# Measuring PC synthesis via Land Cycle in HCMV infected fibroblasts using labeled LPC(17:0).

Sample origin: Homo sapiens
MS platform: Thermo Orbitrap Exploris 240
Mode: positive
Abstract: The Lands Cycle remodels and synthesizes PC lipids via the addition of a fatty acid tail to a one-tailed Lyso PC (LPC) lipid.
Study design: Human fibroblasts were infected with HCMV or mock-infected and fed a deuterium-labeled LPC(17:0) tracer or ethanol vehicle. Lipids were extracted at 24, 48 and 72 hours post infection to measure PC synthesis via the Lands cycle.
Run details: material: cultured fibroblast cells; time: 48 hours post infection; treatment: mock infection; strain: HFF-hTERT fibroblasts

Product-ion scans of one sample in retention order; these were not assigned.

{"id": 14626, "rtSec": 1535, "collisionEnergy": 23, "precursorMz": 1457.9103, "peakList": [[256.727, 821], [352.140, 1000], [536.117, 740], [832.422, 942], [1233.465, 971]]}

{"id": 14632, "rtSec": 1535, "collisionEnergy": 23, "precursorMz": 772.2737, "peakList": [[84.954, 840], [204.030, 779], [208.087, 944], [415.181, 899], [502.918, 896], [720.680, 1000]]}

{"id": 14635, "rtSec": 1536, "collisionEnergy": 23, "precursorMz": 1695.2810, "peakList": [[163.004, 547], [194.612, 607], [202.089, 1000], [207.153, 559], [213.449, 528], [295.408, 542], [389.533, 561], [705.331, 603], [721.249, 626], [1316.252, 605]]}

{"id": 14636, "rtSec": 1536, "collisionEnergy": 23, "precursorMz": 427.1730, "peakList": [[55.932, 140], [141.904, 166], [211.847, 153], [423.439, 184], [427.172, 1000]]}

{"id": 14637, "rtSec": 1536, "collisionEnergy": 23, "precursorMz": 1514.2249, "peakList": [[158.186, 674], [164.011, 698], [194.411, 697], [202.089, 1000], [231.783, 616], [268.206, 608], [374.270, 622], [620.875, 655], [933.581, 714], [943.448, 591], [994.377, 622]]}

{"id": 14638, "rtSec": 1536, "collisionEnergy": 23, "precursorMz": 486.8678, "peakList": [[59.859, 767], [61.355, 898], [75.304, 867], [84.787, 860], [94.316, 807], [98.713, 969], [154.368, 914], [169.535, 946], [171.758, 787], [186.727, 1000], [202.425, 819], [211.565, 770], [219.945, 922], [258.596, 942], [417.068, 832]]}

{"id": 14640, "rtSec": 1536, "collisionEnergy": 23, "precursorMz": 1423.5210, "peakList": [[167.872, 683], [198.902, 541], [202.089, 1000], [461.297, 530], [559.726, 529], [772.066, 547], [773.147, 569], [948.793, 588], [1149.631, 591]]}

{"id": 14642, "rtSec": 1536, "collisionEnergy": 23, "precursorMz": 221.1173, "peakList": [[69.922, 73], [90.977, 345], [140.889, 67], [221.117, 1000]]}

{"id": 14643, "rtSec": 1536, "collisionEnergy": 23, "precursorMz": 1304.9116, "peakList": [[139.901, 516], [202.089, 1000], [598.487, 592], [806.842, 626], [1091.442, 584]]}

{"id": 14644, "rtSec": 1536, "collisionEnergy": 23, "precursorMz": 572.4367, "peakList": [[163.623, 810], [210.162, 881], [213.203, 927], [330.447, 787], [422.169, 1000]]}

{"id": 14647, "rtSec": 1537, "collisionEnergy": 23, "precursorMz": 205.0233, "peakList": [[169.099, 104], [205.023, 1000]]}

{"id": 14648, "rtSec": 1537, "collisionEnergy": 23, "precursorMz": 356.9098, "peakList": [[62.035, 503], [66.077, 529], [119.126, 561], [184.001, 682], [287.007, 1000], [325.831, 530]]}

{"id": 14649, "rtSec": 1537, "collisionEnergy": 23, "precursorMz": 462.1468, "peakList": [[64.036, 804], [133.998, 1000], [139.913, 847], [381.818, 985]]}

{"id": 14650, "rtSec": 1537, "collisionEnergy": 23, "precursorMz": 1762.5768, "peakList": [[153.268, 834], [179.289, 820], [217.579, 964], [331.063, 983], [340.801, 771], [489.269, 832], [524.619, 860], [591.180, 939], [638.946, 835], [862.181, 1000], [1009.825, 953], [1497.506, 962]]}

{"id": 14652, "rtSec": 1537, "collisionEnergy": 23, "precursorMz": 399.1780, "peakList": [[54.112, 27], [61.500, 24], [104.678, 25], [132.358, 25], [145.281, 25], [163.547, 24], [399.177, 1000]]}

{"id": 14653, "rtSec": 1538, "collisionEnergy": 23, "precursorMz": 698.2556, "peakList": [[195.147, 591], [221.084, 725], [226.776, 452], [239.095, 1000], [295.103, 982], [369.122, 899], [574.631, 481], [637.592, 463]]}

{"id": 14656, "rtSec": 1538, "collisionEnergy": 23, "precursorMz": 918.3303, "peakList": [[173.203, 666], [207.069, 705], [376.899, 789], [507.992, 874], [548.916, 760], [789.337, 1000]]}

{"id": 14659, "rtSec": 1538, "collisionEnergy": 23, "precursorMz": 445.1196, "peakList": [[304.325, 539], [304.350, 631], [339.033, 598], [359.028, 1000]]}

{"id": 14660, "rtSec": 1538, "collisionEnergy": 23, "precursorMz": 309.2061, "peakList": [[63.029, 776], [79.042, 817], [122.117, 1000], [149.128, 769], [242.945, 831], [263.247, 722]]}

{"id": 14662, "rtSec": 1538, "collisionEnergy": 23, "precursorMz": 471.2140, "peakList": [[53.947, 194], [98.859, 183], [242.172, 180], [399.327, 185], [469.568, 188], [471.215, 1000]]}

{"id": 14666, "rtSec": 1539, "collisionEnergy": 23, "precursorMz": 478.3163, "peakList": [[117.930, 865], [144.926, 902], [152.046, 1000], [214.861, 834], [245.910, 939]]}

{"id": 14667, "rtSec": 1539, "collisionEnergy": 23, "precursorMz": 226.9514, "peakList": [[50.586, 921], [69.588, 742], [70.364, 804], [73.881, 1000], [76.893, 862], [185.599, 904]]}

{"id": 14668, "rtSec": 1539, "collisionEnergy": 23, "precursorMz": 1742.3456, "peakList": [[231.758, 896], [356.173, 673], [373.271, 908], [389.039, 706], [497.490, 705], [641.875, 787], [738.819, 853], [888.949, 1000], [1194.706, 807]]}

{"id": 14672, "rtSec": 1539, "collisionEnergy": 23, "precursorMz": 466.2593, "peakList": [[56.019, 843], [65.982, 801], [208.925, 865], [294.331, 944], [315.082, 1000], [356.965, 852]]}

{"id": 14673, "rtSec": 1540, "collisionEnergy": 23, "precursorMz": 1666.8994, "peakList": [[161.389, 982], [162.578, 792], [181.290, 873], [212.579, 1000]]}

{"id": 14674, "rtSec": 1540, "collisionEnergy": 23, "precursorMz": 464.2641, "peakList": [[136.082, 1000], [179.929, 796], [237.222, 824], [355.094, 688], [386.317, 788]]}

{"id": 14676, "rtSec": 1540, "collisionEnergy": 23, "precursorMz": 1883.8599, "peakList": [[212.916, 975], [314.036, 1000], [603.330, 935], [1123.795, 971]]}

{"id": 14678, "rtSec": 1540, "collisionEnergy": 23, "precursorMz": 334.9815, "peakList": [[95.000, 390], [128.078, 374], [139.971, 377], [202.066, 771], [205.023, 1000], [264.277, 541], [295.076, 422]]}

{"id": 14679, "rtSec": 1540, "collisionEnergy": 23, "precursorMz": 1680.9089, "peakList": [[176.974, 570], [186.701, 663], [194.143, 680], [198.098, 662], [202.089, 1000], [283.498, 619], [624.660, 706], [905.080, 650], [982.141, 704], [1278.801, 667], [1443.767, 740]]}

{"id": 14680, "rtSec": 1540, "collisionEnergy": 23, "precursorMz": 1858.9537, "peakList": [[150.092, 1000], [186.215, 903], [247.451, 838], [263.755, 863], [269.055, 945], [449.692, 924], [456.785, 814], [488.114, 912]]}

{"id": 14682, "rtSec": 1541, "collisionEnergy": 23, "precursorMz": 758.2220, "peakList": [[107.967, 50], [114.958, 41], [149.045, 100], [167.056, 84], [221.085, 129], [225.043, 84], [239.095, 207], [281.051, 340], [292.267, 44], [295.103, 49], [299.062, 1000], [341.017, 86], [355.070, 422], [359.029, 386], [415.036, 382], [429.089, 517], [503.108, 512], [544.008, 53], [758.223, 88]]}

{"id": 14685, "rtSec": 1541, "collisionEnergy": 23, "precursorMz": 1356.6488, "peakList": [[396.256, 957], [399.477, 925], [427.205, 854], [610.095, 892], [807.662, 935], [1054.325, 1000]]}

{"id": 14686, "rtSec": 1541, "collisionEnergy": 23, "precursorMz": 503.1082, "peakList": [[101.123, 223], [148.839, 223], [149.045, 365], [151.182, 230], [218.976, 236], [221.084, 228], [267.964, 255], [281.052, 263], [299.061, 1000], [342.303, 271], [361.720, 237], [415.036, 639], [500.845, 250], [503.103, 420]]}

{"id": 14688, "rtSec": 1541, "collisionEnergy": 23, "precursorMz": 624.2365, "peakList": [[162.816, 758], [239.095, 1000], [295.105, 862], [296.353, 706], [344.179, 689], [400.452, 663], [474.982, 768], [475.356, 731], [480.531, 887], [582.490, 740]]}

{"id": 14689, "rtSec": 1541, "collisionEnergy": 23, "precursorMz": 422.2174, "peakList": [[57.891, 888], [66.915, 795], [108.146, 771], [162.851, 1000], [241.965, 851]]}

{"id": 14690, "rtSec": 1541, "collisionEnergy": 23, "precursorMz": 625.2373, "peakList": [[70.498, 766], [83.166, 676], [113.651, 746], [228.322, 1000], [232.281, 644], [300.663, 762], [378.727, 738]]}

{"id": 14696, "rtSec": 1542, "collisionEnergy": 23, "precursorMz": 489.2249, "peakList": [[62.996, 62], [67.002, 56], [84.880, 62], [185.066, 60], [311.898, 69], [332.008, 82], [363.128, 64], [489.225, 1000]]}

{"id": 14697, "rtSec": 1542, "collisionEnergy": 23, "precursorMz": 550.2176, "peakList": [[92.870, 1000], [331.851, 915], [434.363, 994], [500.239, 902]]}

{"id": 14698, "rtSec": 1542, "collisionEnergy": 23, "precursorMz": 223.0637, "peakList": [[124.122, 127], [166.833, 174], [223.064, 1000]]}

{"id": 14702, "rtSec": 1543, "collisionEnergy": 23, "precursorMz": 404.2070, "peakList": [[66.994, 891], [139.826, 898], [196.014, 901], [262.100, 1000]]}
